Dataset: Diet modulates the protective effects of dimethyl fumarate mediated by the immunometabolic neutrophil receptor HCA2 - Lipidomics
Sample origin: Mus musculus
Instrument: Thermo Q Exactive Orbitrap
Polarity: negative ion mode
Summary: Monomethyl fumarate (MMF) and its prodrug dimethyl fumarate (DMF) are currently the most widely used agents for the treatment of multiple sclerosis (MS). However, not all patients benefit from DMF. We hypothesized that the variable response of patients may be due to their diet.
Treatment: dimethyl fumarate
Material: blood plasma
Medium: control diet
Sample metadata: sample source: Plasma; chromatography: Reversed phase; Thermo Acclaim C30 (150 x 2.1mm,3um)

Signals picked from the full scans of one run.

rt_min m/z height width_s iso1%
11.88 852.539 1.3e5 12 -
11.88 781.624 1.2e5 13 -
11.88 1114.482 1.2e5 12 -
11.88 1050.542 1.1e5 29 -
11.88 1077.563 1.0e5 29 -
11.88 977.625 8.0e4 15 -
11.88 1186.520 6.9e4 20 75
11.88 814.563 6.9e4 12 -
11.88 1145.551 6.7e4 31 -
11.94 704.562 6.0e5 20 40
11.94 1196.548 3.6e5 32 59
11.94 878.555 2.3e5 15 41
11.94 1264.534 2.1e5 32 61
11.94 906.586 1.9e5 17 55
11.94 1602.208 1.3e5 14 102
11.94 1576.191 1.2e5 15 87
11.94 1332.523 1.2e5 34 -
11.94 974.574 1.1e5 14 49
11.94 946.544 1.0e5 12 -
11.94 1713.187 8.5e4 27 58
11.94 1009.580 8.0e4 32 -
11.94 1118.530 7.5e4 26 -
11.94 1254.506 4.6e4 19 -
11.98 832.570 1.9e5 16 64
11.98 900.554 1.8e5 16 41
11.98 908.641 1.5e5 22 -
11.98 968.543 1.2e5 16 51
11.98 1014.532 9.5e4 16 -
11.98 1042.561 8.8e4 14 -
11.98 892.647 8.1e4 13 -
11.98 1781.173 7.9e4 27 -
11.98 1036.535 7.4e4 16 -
11.98 1740.194 7.2e4 23 -
11.98 1808.176 7.0e4 13 -
11.98 1672.200 6.5e4 13 -
11.98 1400.512 6.3e4 23 82
11.98 1274.487 6.0e4 22 -
11.98 1849.151 5.8e4 16 -
11.98 1110.550 5.5e4 16 -
11.98 1605.200 4.2e4 11 -
